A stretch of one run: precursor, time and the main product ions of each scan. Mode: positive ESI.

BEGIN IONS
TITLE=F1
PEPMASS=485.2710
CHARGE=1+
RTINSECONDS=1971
255.3075 9
359.2990 9
425.3348 32
426.4516 14
427.4056 15
429.4342 12
439.3383 15
440.5043 11
443.3181 25
449.4597 26
450.5463 11
466.4343 34
467.4013 100
468.3478 31
END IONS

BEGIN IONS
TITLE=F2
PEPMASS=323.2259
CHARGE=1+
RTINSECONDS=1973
97.0943 9
109.1209 12
111.0986 7
137.1366 7
179.1543 6
221.2566 6
225.2868 6
239.2296 9
267.2996 6
277.3002 10
287.2961 12
304.3036 7
305.3066 100
306.2085 10
END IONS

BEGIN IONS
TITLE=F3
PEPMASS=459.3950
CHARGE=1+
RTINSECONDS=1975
136.9627 7
174.9766 18
328.3181 8
339.4125 13
361.2755 8
399.3659 12
400.2898 8
401.3337 22
402.1950 8
403.2453 77
413.4258 13
417.2314 8
441.2822 100
442.3173 37
END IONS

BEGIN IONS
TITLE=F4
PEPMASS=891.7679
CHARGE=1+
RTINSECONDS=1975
110.1442 5
184.0730 36
207.9972 12
219.7658 5
224.9784 8
246.2140 5
323.2253 5
473.6586 5
489.2268 11
490.2418 13
491.2393 100
724.8844 4
804.5518 23
863.0458 5
END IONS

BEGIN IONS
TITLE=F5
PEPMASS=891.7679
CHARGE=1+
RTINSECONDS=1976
323.1932 6
490.2671 6
491.2654 30
492.3782 6
607.0547 31
607.6815 100
804.7125 19
805.7952 10
831.6024 6
832.7410 7
833.8585 5
849.6930 6
873.7065 26
874.7617 8
END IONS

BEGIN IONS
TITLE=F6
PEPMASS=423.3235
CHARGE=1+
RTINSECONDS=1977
127.0109 4
140.1293 5
195.1749 3
319.2988 8
333.3767 5
349.2027 3
363.3372 4
367.3352 4
375.3975 7
381.0354 4
382.2087 66
405.3676 43
406.3236 7
423.3224 100
END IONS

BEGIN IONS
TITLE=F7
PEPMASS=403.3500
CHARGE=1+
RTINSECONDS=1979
175.1262 4
176.1199 3
230.1867 2
240.2100 2
248.2403 2
254.2093 3
258.2455 4
272.2299 4
276.2556 3
342.3531 3
366.3801 58
367.3356 7
384.3668 100
385.3668 12
END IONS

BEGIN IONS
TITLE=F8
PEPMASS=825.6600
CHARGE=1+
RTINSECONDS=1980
423.3748 51
424.3522 100
425.3627 50
766.6724 3
807.6251 11
808.5829 3
END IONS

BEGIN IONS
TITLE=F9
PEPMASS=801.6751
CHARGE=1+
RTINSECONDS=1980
131.8371 4
184.0730 100
185.0759 7
198.9418 7
201.9015 5
204.8226 5
207.9945 6
220.9634 5
283.0182 17
342.8180 5
525.8135 5
555.3110 5
568.4044 4
681.5366 5
END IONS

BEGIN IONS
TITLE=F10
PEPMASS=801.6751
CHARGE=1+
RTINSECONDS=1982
184.0011 21
401.2795 24
517.3393 34
519.5334 20
616.7874 45
685.7673 20
714.6279 29
741.4794 29
742.6132 23
743.5365 21
765.7877 37
783.0198 22
783.7379 100
784.7991 27
END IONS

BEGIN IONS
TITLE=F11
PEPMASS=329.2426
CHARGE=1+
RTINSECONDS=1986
183.1857 5
189.1384 5
203.1407 5
209.1604 15
219.1228 6
231.2878 6
251.0914 8
253.0273 19
255.2152 6
269.1916 13
273.2145 6
299.3485 45
311.2103 100
312.2876 15
END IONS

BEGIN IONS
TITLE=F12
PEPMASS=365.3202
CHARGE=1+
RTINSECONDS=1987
123.1665 8
155.1008 7
161.1785 5
189.1373 6
225.2593 5
253.2403 6
267.2647 5
289.3242 11
305.2443 8
307.2976 10
319.3392 5
329.2980 24
347.2930 100
348.1953 9
END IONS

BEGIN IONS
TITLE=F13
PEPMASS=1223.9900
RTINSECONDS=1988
810.7122 24
845.7290 19
847.4800 24
887.8710 30
937.7036 23
939.7625 46
979.8153 21
1081.6466 41
1104.1455 23
1125.4857 25
1165.9117 41
1179.9551 19
1206.2346 100
1207.0746 30
END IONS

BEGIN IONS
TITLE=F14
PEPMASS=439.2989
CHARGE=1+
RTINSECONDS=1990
285.2740 6
317.3006 13
325.3208 6
351.3262 8
355.2827 7
365.3275 5
379.3469 14
381.3112 35
382.3380 11
383.2962 100
403.4232 14
409.1945 5
421.3587 91
422.3763 26
END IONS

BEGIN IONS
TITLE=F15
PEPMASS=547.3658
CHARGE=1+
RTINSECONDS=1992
417.4348 6
433.2923 6
435.5337 6
459.4522 7
487.3577 36
489.3755 20
490.5360 15
491.4930 5
501.5208 12
503.1635 8
511.4395 12
528.7526 32
529.5170 100
530.4222 45
END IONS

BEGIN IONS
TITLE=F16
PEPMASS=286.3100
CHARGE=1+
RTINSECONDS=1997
142.1875 1
167.1409 1
177.0939 2
223.1697 2
226.2590 7
228.1385 2
229.2567 3
244.2018 5
245.2338 1
250.2193 2
258.2579 2
268.1944 42
269.2016 22
286.3082 100
END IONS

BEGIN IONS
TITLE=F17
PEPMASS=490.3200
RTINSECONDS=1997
100.1121 2
107.9670 3
321.1251 5
322.1289 9
377.1882 38
378.1911 100
433.2496 12
434.2537 70
490.3161 27
END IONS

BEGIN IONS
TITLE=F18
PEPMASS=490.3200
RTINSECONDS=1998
377.2406 3
378.2411 8
433.3035 24
434.2983 100
434.9632 5
472.4529 3
473.3947 14
END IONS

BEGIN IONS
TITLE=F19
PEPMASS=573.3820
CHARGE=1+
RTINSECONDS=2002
289.1951 11
457.4320 20
488.1995 26
497.3947 15
512.6253 14
513.3591 16
515.4107 37
516.4695 11
528.5908 8
536.9532 9
554.4886 20
555.4894 100
556.4537 23
564.4650 10
END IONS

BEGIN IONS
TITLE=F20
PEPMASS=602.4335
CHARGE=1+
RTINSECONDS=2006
416.2930 4
503.6068 7
504.4031 5
515.3900 100
517.4298 10
539.4454 4
542.4763 4
544.4127 10
558.3684 6
559.4772 4
567.4772 6
583.7299 7
584.6013 21
585.4770 30
END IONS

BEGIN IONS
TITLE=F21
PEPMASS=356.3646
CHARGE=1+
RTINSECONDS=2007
90.0227 10
271.1072 3
272.1370 3
282.2995 7
296.2686 8
297.1998 7
300.3225 5
301.2008 4
311.2688 3
312.2539 5
325.3266 4
328.3925 8
338.3552 100
339.2719 29
END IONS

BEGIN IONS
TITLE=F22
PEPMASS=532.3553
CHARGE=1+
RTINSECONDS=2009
366.8698 12
371.2163 13
447.3145 26
448.1011 11
472.4460 20
473.3200 14
474.4230 31
476.3693 77
488.5304 14
489.4877 44
497.2851 32
502.3380 14
514.2825 100
515.3059 64
END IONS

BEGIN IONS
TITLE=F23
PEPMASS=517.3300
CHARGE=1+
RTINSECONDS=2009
347.1410 4
348.1440 12
349.1468 12
403.2031 9
404.2069 57
405.2094 100
460.2694 15
461.2724 59
517.3351 11
END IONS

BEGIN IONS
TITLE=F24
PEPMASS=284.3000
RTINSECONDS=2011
138.1709 10
166.1834 14
170.1169 13
193.1373 9
202.2107 15
222.2637 14
223.1202 10
224.2161 24
240.2011 17
242.2952 14
243.1407 10
255.2179 10
266.2537 100
267.1895 78
END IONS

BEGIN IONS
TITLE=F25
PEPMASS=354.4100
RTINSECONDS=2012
103.0522 100
175.0525 63
295.3540 8
296.3167 2
318.3746 6
326.3339 43
336.3621 36
337.3476 47
338.3405 2
END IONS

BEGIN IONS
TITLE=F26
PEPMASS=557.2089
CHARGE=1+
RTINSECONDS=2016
183.1228 12
339.9865 10
371.2156 2
472.1342 2
499.3943 2
538.1536 5
539.3695 23
540.1875 100
END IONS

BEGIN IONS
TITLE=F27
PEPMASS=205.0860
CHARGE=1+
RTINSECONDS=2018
104.1117 8
121.0975 7
123.1242 12
135.1357 7
145.1540 15
146.9737 17
148.0401 23
149.1096 100
163.0176 32
164.0348 9
177.1541 12
187.1637 64
190.1765 6
202.0699 7
END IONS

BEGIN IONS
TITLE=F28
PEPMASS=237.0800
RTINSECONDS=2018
116.9681 52
134.9786 8
152.9891 2
195.0359 100
237.0831 14
END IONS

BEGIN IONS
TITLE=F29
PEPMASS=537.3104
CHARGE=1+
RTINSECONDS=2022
281.0816 8
282.0909 11
415.2234 4
477.4862 4
479.0584 4
503.3639 3
504.1919 27
518.6146 3
520.0822 100
520.9114 3
END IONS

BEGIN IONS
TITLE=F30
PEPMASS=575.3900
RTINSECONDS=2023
441.2765 32
487.5931 10
490.3871 14
491.1788 13
501.5649 10
513.5710 15
515.2842 38
516.4066 77
517.4085 29
530.4786 24
531.5204 10
539.3912 11
557.3870 100
558.2877 27
END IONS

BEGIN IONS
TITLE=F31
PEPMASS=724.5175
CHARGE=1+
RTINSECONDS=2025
196.2205 7
210.1660 100
255.2221 15
625.7136 5
626.6830 26
627.6772 7
630.7286 8
639.3896 7
640.3702 6
665.7061 7
666.7458 7
681.5776 8
706.6520 20
707.6084 16
END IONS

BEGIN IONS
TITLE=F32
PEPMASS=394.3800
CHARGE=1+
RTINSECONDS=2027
141.0547 4
151.0986 5
152.0736 4
282.3536 6
310.1568 4
334.2670 4
335.3378 5
337.1864 4
338.3224 5
352.3716 7
358.4283 6
359.3607 10
376.3264 100
377.2654 61
END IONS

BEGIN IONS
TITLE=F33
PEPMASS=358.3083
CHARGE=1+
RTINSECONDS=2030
296.3116 23
296.9800 1
298.1640 1
301.2627 1
302.1065 2
312.2377 1
323.3507 1
340.2859 45
341.2770 5
358.3045 100
END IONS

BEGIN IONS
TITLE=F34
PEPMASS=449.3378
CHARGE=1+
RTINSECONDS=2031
181.2310 5
364.9936 5
375.3458 7
376.3854 3
389.3779 22
391.3403 13
393.2238 7
403.3981 6
405.2712 3
407.2361 4
413.4349 6
431.3523 100
432.3072 10
433.1662 3
END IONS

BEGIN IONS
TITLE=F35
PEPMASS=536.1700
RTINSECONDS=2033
140.1433 4
149.0448 56
167.0553 17
221.0840 11
223.0633 11
225.0424 5
239.0944 7
281.0510 63
299.0616 100
326.9653 4
341.0176 7
344.9760 26
359.0284 15
415.0361 39
END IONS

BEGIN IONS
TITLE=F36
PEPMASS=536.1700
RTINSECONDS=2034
281.0723 20
503.1691 30
517.6644 5
519.1354 100
END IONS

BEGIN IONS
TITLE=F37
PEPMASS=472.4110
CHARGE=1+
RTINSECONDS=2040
345.1873 13
346.2074 39
347.1942 64
357.3489 10
388.2369 10
389.1507 16
413.2862 19
415.3877 24
417.2453 74
418.2721 9
431.4227 7
455.3860 100
456.2293 63
472.4052 41
END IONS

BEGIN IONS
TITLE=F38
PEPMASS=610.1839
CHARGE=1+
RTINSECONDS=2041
149.0449 17
167.0555 5
221.0841 27
225.0421 3
239.0946 15
281.0512 14
285.0096 27
299.0617 21
344.9768 4
355.0698 100
400.9847 10
415.0363 10
418.9956 7
END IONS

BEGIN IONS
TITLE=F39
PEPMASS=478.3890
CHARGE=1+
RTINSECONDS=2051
390.2867 12
391.4080 39
415.3672 9
418.3210 16
419.2946 12
420.3869 10
421.3695 10
422.3706 9
425.4752 14
442.7624 13
443.4719 15
459.5260 27
460.4232 100
461.3326 56
END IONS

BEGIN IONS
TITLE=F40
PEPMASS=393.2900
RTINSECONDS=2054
113.1000 36
149.0273 80
150.0544 77
151.0583 46
167.0808 13
168.0663 14
262.1910 14
263.1624 24
279.1980 13
280.2047 84
281.1924 100
335.3308 50
375.3559 92
376.3909 35
END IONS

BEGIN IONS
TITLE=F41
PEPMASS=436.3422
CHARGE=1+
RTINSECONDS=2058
378.3769 3
389.8953 3
391.2556 100
391.9251 3
418.3578 14
419.4778 5
END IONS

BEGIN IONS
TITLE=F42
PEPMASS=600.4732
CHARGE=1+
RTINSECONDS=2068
311.3383 7
415.3771 20
465.4278 7
502.5470 21
515.4583 9
516.4706 7
540.3948 11
541.2664 13
542.3288 17
556.4419 6
565.3768 8
582.5302 54
583.5563 100
584.3654 7
END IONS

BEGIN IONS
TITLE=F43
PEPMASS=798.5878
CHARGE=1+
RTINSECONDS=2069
514.3734 13
591.5067 14
657.7426 15
658.8867 13
700.7938 20
713.2845 36
714.2152 17
722.7385 12
739.5862 89
740.4292 22
754.4525 21
755.5237 14
780.6448 100
781.5574 42
END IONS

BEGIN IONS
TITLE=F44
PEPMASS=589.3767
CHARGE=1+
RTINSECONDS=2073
443.3528 12
497.2655 12
505.0639 14
515.4847 24
527.4429 13
528.8342 18
529.5389 58
530.6024 51
531.5212 25
545.5021 13
569.9991 14
571.4289 100
572.2614 46
580.7838 13
END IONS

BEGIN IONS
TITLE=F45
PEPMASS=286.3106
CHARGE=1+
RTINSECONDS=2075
177.1129 3
212.1681 3
223.0247 8
226.1556 31
227.1153 6
228.1817 8
240.2832 4
242.2113 3
244.2683 10
245.1997 7
250.3048 8
251.2080 4
268.3298 100
269.2459 62
END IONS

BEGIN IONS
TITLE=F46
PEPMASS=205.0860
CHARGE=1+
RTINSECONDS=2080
123.1451 10
128.0867 5
137.1835 4
145.0957 22
146.9670 45
148.1675 23
149.0898 100
160.0091 3
163.1698 44
164.0301 11
177.2092 12
187.1775 65
188.2228 31
END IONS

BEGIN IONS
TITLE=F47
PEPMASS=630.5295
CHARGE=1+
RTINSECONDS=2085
363.2581 3
475.4470 7
476.4582 10
518.4453 100
519.4130 2
531.5018 3
615.6508 2
END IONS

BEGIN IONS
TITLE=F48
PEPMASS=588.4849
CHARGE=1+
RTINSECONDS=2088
269.1363 9
278.1336 11
280.1441 8
323.2301 10
343.1268 7
503.3874 27
528.4866 19
529.7625 11
530.5341 63
531.2786 19
552.5129 11
553.6134 12
570.4433 100
571.3438 49
END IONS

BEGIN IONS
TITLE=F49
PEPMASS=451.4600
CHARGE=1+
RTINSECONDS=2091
140.0965 100
349.3192 2
367.2394 2
389.4085 2
391.3084 11
393.4343 3
409.4208 2
433.4311 63
434.4414 8
END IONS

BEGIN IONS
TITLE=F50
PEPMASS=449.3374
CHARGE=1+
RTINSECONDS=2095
321.2827 4
323.3883 4
337.3979 4
365.2813 5
375.3231 11
376.2988 4
377.4498 4
387.3309 4
391.3459 11
393.3728 11
403.4147 8
413.4629 14
431.3720 100
432.3517 13
END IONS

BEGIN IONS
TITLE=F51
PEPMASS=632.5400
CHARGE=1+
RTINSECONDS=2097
364.3290 3
476.5293 7
477.4837 14
478.5006 8
518.5255 6
519.4764 51
520.4854 100
521.4653 4
614.5944 2
617.6526 2
END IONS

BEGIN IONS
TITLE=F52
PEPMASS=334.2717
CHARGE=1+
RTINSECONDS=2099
115.0840 43
139.0955 21
149.1913 49
169.0082 20
194.2307 25
211.1200 20
215.2702 27
222.2659 33
274.1658 54
275.1702 28
292.2729 35
299.3460 18
317.2474 100
324.9952 48
END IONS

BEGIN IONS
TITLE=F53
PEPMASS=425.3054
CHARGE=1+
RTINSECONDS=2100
219.1031 9
233.1238 5
245.1188 3
267.2305 6
313.1426 10
323.3115 5
341.2291 26
351.3347 3
365.2623 4
369.2296 100
397.3233 5
406.4384 10
407.3298 28
408.3512 4
END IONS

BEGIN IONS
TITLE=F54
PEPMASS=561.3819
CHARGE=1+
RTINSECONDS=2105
441.3966 9
477.1379 9
487.5388 8
498.9290 13
501.3912 28
502.4976 15
503.3863 27
515.5601 8
516.4854 8
517.1398 9
525.5139 10
542.6110 13
543.5427 100
544.6022 27
END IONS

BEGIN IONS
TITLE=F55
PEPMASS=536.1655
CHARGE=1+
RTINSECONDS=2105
140.1432 4
149.0448 52
167.0554 18
221.0840 11
223.0634 12
225.0426 4
239.0948 6
281.0511 67
299.0616 100
326.9655 4
341.0180 9
344.9762 23
359.0281 17
415.0363 49
END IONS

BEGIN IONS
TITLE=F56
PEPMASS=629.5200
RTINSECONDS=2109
364.3961 3
431.3349 17
474.5188 4
475.4437 12
476.4532 18
487.4640 7
490.4763 6
502.4405 4
517.4440 100
518.4895 46
528.6063 5
543.5095 76
599.6055 20
611.5573 17
END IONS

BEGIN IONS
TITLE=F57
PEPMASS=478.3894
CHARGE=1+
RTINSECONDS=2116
300.3638 76
334.8539 9
365.3390 13
390.3304 7
391.3545 20
393.1131 12
418.3644 9
419.2531 11
420.4301 8
432.3378 9
443.3601 17
460.4160 100
461.4767 57
462.3968 10
END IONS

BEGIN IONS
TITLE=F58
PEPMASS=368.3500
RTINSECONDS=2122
132.1562 7
298.3228 65
308.1620 5
309.3734 3
310.3538 25
312.2592 5
326.3336 17
327.0755 4
332.3042 4
333.2058 4
338.3866 3
340.3757 99
350.3656 100
351.1887 18
END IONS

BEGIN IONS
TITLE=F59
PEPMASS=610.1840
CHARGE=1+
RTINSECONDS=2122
149.0448 17
167.0552 6
221.0840 29
225.0425 2
239.0945 15
281.0510 14
285.0094 33
299.0615 22
344.9764 5
355.0697 100
373.0797 2
400.9846 10
415.0362 11
418.9950 9
END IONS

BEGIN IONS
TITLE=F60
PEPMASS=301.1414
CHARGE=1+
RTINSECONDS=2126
82.9555 15
165.1175 25
202.2087 16
203.1725 16
218.2273 24
227.1892 20
228.7761 27
240.2775 100
242.2502 34
244.2874 29
245.1962 33
255.3143 57
263.1478 14
292.0640 43
END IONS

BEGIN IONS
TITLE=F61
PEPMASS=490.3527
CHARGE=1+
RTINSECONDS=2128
151.0564 7
329.1505 14
391.3089 3
430.3724 2
431.3022 3
432.3886 3
434.4183 4
455.2805 24
471.7693 8
472.7365 26
473.3631 100
END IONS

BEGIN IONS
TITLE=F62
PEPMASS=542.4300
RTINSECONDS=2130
123.1168 30
124.1202 15
283.2634 4
284.2667 5
285.2701 3
300.2900 2
301.2935 5
302.2962 3
340.3211 28
341.3242 56
342.3271 52
367.3403 2
368.3429 3
542.4310 100
END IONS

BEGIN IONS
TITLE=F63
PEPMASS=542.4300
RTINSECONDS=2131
123.0572 4
283.2057 3
284.2054 5
285.2436 2
300.2693 3
301.2894 4
340.3280 49
341.3195 100
342.3177 59
367.2961 3
423.4439 3
424.3875 2
END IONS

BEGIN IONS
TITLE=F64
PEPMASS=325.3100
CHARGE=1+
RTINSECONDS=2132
97.1314 7
109.1169 7
111.1169 6
121.0287 7
123.1523 9
135.0756 12
137.1128 7
149.0579 10
177.1317 6
241.2806 6
289.2945 61
307.3243 100
308.3531 29
325.3069 64
END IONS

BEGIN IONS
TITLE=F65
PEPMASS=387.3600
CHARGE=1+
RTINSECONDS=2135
135.0850 7
219.1570 7
247.2715 5
317.2759 4
323.3545 5
324.3981 6
327.3173 12
329.2922 8
331.2009 11
343.2423 5
346.3698 4
351.2834 6
369.2862 100
370.3094 28
END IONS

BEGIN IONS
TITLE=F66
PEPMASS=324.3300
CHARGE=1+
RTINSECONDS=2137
109.1198 3
123.1439 3
142.1770 4
156.1989 3
198.2407 5
212.1650 6
226.2034 5
239.3029 3
254.3151 8
268.2933 7
282.3175 18
289.3047 48
306.3428 6
307.3246 100
END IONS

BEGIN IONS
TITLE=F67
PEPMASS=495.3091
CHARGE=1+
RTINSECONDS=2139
257.2600 6
301.1394 6
398.4324 100
411.1283 6
435.3499 23
436.2003 8
437.4868 13
439.2604 10
448.4714 64
449.2491 14
453.3796 8
459.5222 6
477.3263 92
478.4170 21
END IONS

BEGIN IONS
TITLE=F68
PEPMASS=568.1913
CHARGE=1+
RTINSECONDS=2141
371.0909 36
483.1929 10
494.4605 7
505.4333 8
507.5851 21
508.4300 18
510.4551 9
519.0953 100
523.6075 8
524.4244 7
532.7297 9
549.5273 20
550.5528 42
551.5008 37
END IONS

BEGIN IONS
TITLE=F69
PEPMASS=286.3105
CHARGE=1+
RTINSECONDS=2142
142.0130 2
157.1982 2
200.8691 2
223.0625 3
226.2034 9
227.2037 2
228.1782 2
240.2898 2
244.2680 3
251.2029 2
256.1929 2
268.2895 37
269.1345 26
286.3067 100
END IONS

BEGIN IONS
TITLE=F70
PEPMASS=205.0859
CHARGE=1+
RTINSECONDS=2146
109.0831 5
123.1623 5
131.1083 4
135.1358 30
145.0308 19
148.1656 20
149.0780 100
159.1424 3
160.9987 7
163.1177 40
164.0028 15
177.2010 16
187.1746 50
188.1833 17
END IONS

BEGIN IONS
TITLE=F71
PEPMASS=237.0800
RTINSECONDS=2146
116.9681 51
134.9786 8
152.9891 2
195.0360 100
237.0831 15
END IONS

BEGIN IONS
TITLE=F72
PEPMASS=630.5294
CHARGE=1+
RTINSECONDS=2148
140.1075 5
363.2731 9
364.2799 13
365.2841 6
390.2930 5
433.3423 5
475.3971 9
476.4043 39
477.4094 45
502.4158 7
518.4038 29
519.4078 100
559.4866 8
630.5209 9
END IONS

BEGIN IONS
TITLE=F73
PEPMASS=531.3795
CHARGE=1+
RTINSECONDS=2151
385.2953 5
419.2502 9
443.5170 3
446.2162 5
471.2624 7
472.2386 3
473.4142 9
474.5273 5
475.3055 100
489.3733 5
495.6786 6
513.4106 27
514.3332 10
523.0410 3
END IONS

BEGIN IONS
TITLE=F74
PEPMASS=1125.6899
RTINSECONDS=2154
691.4983 61
742.6284 23
765.6737 29
787.7208 23
791.4414 22
799.8569 36
837.5605 23
958.7904 26
1018.7843 43
1040.6471 27
1045.9812 35
1065.6688 23
1081.8708 100
1109.0579 34
END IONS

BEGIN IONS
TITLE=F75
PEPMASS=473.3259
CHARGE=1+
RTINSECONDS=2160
207.1160 12
311.2472 13
347.1892 17
385.2647 14
388.9245 31
413.3825 29
415.3723 33
416.4514 13
417.2776 97
429.3776 22
445.4048 17
454.6830 20
455.4202 100
456.3535 84
END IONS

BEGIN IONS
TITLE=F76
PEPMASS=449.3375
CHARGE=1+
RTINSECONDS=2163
109.1323 4
123.0464 7
183.0858 4
345.3841 4
389.2685 27
390.2034 4
391.4693 8
393.4434 4
405.3982 3
407.4078 3
413.4361 12
431.4400 100
432.3410 12
433.1761 4
END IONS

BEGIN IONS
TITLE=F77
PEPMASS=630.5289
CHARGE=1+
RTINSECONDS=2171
364.3755 2
431.4964 2
432.3933 5
475.4283 6
476.4801 11
488.4648 3
517.5289 11
518.4995 100
519.4833 3
544.5395 5
558.6193 2
612.4150 3
613.5267 2
615.6717 3
END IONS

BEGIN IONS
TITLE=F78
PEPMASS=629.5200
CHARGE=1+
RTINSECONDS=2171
363.2733 2
364.2820 1
431.3360 20
461.3344 3
475.3987 7
487.3985 3
500.4049 1
517.3965 36
543.4606 10
557.4799 1
614.4956 2
629.5195 100
END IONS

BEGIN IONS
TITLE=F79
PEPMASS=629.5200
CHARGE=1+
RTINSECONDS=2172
364.2717 3
431.3837 17
461.3795 6
475.4692 4
487.4630 8
517.4548 100
543.5601 19
599.5577 3
611.4620 4
612.5068 2
END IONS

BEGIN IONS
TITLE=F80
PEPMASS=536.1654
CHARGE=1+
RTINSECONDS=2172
149.0448 50
167.0552 16
221.0841 11
223.0634 10
225.0427 3
239.0945 6
281.0510 63
299.0616 100
326.9663 4
341.0176 9
344.9761 21
359.0281 14
415.0362 42
503.1056 3
END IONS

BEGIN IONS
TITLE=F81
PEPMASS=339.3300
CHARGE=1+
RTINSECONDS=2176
109.1072 3
123.1324 4
135.1278 3
137.1454 3
151.1128 3
177.2019 4
241.2985 3
265.2905 4
279.1432 6
283.3127 7
293.2758 4
303.3301 33
321.3695 100
322.3836 7
END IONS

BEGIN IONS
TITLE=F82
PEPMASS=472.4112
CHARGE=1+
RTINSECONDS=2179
346.3525 17
387.2355 28
388.1855 8
409.1916 8
412.2747 14
414.4747 22
415.3743 12
416.4351 11
417.3956 12
427.4743 9
437.3839 16
453.8881 34
455.4778 100
472.4124 74
END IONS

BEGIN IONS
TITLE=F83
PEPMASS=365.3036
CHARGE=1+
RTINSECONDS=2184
111.0877 6
179.1227 8
203.2524 6
207.2137 6
225.2200 5
239.2373 7
267.1531 6
295.2459 6
305.2681 9
307.2634 8
309.3716 7
319.3674 8
329.3188 18
347.3527 100
END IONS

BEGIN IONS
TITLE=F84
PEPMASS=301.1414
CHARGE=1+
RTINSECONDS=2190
125.0877 11
189.1360 11
213.2159 12
217.1684 9
239.2716 16
240.2770 34
241.1457 15
242.1872 7
244.2092 8
245.1166 43
255.2608 8
273.2831 7
283.3019 100
284.1762 21
END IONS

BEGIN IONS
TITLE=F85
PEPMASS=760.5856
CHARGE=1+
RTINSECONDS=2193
183.9974 100
280.9980 7
283.0876 7
340.9608 3
431.2195 5
433.2530 5
435.1684 3
503.1793 3
504.2097 4
505.1515 8
575.5463 12
675.4403 3
742.6678 12
743.5994 6
END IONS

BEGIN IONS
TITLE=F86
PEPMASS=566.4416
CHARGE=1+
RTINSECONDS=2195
366.3754 15
369.3025 100
481.3793 12
503.3669 11
506.4787 15
507.2934 11
508.4002 19
511.3117 23
530.4551 12
531.4832 12
548.4022 99
549.4615 74
557.3870 8
566.4494 91
END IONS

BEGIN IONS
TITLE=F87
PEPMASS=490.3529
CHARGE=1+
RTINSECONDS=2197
151.1510 5
329.2755 12
378.4363 2
432.4007 3
454.4330 2
455.3494 19
473.3595 100
474.3344 3
481.8553 3
END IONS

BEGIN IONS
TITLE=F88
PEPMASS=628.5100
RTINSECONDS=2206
123.1169 4
456.3931 10
473.3829 4
475.4000 2
499.3991 6
501.4149 5
512.4553 6
542.4538 100
572.4511 2
598.5162 6
610.5037 17
628.5144 63
END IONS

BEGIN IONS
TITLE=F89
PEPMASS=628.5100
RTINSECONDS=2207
431.3763 4
473.4630 12
474.4529 4
475.4769 13
501.4908 6
516.4883 9
517.4968 4
541.9095 5
542.5345 100
543.5289 5
598.5703 40
610.5968 46
611.6266 4
613.6136 4
END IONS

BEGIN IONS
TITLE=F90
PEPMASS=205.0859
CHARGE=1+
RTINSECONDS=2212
95.0959 9
121.1221 4
122.1065 3
135.1581 13
137.1222 7
147.0087 12
148.1214 22
149.0992 100
150.1302 4
159.0873 7
164.0233 11
177.1389 13
187.1564 51
188.2197 36
END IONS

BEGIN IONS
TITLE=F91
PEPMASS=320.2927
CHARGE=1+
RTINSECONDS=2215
95.0854 3
109.1012 5
110.1045 3
113.0586 2
123.0802 3
123.1163 3
124.0391 6
124.8505 2
128.9536 7
163.0092 2
164.1174 3
184.0969 4
302.2827 3
320.2927 100
END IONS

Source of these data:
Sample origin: Homo sapiens
Acquired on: LTQ Orbitrap Velos
Sample: material: primary human airway epithelial cells; time: 36 h; treatment: mock infection; extract: MPLEx chloroform/methanol, organic phase; method: lipidomics, positive mode, LTQ Orbitrap Velos, HSS T3 column
Project: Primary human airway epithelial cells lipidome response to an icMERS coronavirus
